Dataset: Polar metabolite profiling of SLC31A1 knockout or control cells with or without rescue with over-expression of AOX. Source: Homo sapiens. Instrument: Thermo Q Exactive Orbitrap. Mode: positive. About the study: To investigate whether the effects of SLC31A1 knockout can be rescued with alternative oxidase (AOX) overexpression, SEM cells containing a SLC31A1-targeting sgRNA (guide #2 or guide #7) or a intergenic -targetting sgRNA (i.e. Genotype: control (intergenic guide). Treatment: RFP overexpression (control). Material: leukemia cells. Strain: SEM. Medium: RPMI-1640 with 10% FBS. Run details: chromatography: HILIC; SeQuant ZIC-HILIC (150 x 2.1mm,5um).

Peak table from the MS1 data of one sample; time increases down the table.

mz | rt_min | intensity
151.087 | 6.32 | 3.6e4
282.119 | 6.32 | 2.9e4
306.081 | 6.32 | 2.7e4
162.112 | 6.34 | 7.2e4
373.280 | 6.34 | 3.4e4
285.071 | 6.34 | 3.3e4
103.131 | 6.34 | 3.2e4
289.072 | 6.37 | 3.5e4
102.083 | 6.37 | 3.4e4
218.175 | 6.37 | 2.9e4
127.050 | 6.37 | 2.6e4
346.978 | 6.37 | 2.5e4
186.149 | 6.37 | 2.5e4
326.253 | 6.37 | 2.3e4
178.123 | 6.39 | 2.2e5
350.001 | 6.39 | 5.0e4
90.547 | 6.39 | 4.7e4
184.006 | 6.39 | 3.9e4
118.123 | 6.39 | 3.8e4
516.979 | 6.39 | 3.1e4
121.076 | 6.39 | 3.0e4
870.940 | 6.39 | 2.9e4
218.139 | 6.39 | 2.4e4
152.057 | 6.42 | 6.9e4
413.976 | 6.42 | 3.5e4
364.988 | 6.44 | 1.8e5
417.003 | 6.44 | 5.8e4
353.005 | 6.44 | 5.5e4
259.045 | 6.44 | 3.2e4
90.091 | 6.46 | 1.8e5
188.128 | 6.46 | 1.3e5
869.938 | 6.46 | 7.0e4
247.129 | 6.49 | 7.9e4
398.976 | 6.49 | 6.6e4
173.165 | 6.49 | 4.5e4
436.930 | 6.49 | 4.3e4
204.134 | 6.49 | 4.3e4
501.002 | 6.54 | 3.8e4
286.104 | 6.54 | 3.5e4
236.149 | 6.54 | 3.2e4
120.056 | 6.54 | 2.9e4
496.938 | 6.54 | 2.9e4
89.997 | 6.56 | 4.9e4
218.066 | 6.56 | 3.6e4
305.133 | 6.56 | 2.7e4
161.165 | 6.59 | 1.8e5
459.974 | 6.59 | 5.8e4
217.107 | 6.59 | 2.7e4
149.060 | 6.61 | 3.0e4
168.123 | 6.61 | 2.8e4
169.086 | 6.61 | 2.7e4
146.062 | 6.64 | 9.5e4
557.991 | 6.64 | 5.7e4
128.051 | 6.64 | 3.9e4
175.110 | 6.64 | 3.5e4
679.971 | 6.64 | 3.3e4
115.123 | 6.64 | 3.2e4
136.076 | 6.64 | 3.0e4
211.071 | 6.64 | 2.4e4
307.113 | 6.64 | 2.4e4
202.119 | 6.66 | 3.0e5
434.934 | 6.66 | 2.8e5
130.086 | 6.66 | 1.1e5
602.000 | 6.66 | 8.7e4
90.547 | 6.66 | 6.3e4
524.023 | 6.66 | 3.9e4
135.102 | 6.66 | 3.0e4
247.109 | 6.69 | 1.3e5
148.097 | 6.69 | 1.1e5
206.077 | 6.69 | 9.1e4
513.085 | 6.69 | 8.4e4
830.902 | 6.69 | 6.8e4
263.069 | 6.69 | 6.1e4
224.039 | 6.69 | 5.2e4
337.104 | 6.69 | 3.2e4
110.060 | 6.69 | 3.0e4
836.906 | 6.71 | 2.5e5
165.051 | 6.71 | 2.1e5
157.134 | 6.71 | 9.8e4
222.055 | 6.71 | 7.9e4
162.009 | 6.71 | 4.7e4
129.102 | 6.74 | 2.6e5
287.087 | 6.74 | 1.3e5
294.118 | 6.74 | 7.1e4
479.186 | 6.74 | 6.8e4
413.140 | 6.74 | 5.5e4
349.140 | 6.74 | 5.3e4
367.004 | 6.76 | 2.7e5
248.094 | 6.76 | 2.4e5
305.097 | 6.76 | 2.1e5
317.086 | 6.76 | 1.9e5
103.039 | 6.76 | 1.8e5
277.055 | 6.76 | 1.5e5
386.118 | 6.76 | 1.4e5
181.029 | 6.76 | 1.4e5
306.118 | 6.76 | 1.1e5
164.092 | 6.76 | 7.2e4
216.098 | 6.76 | 7.0e4
287.076 | 6.76 | 6.2e4
240.087 | 6.76 | 6.1e4
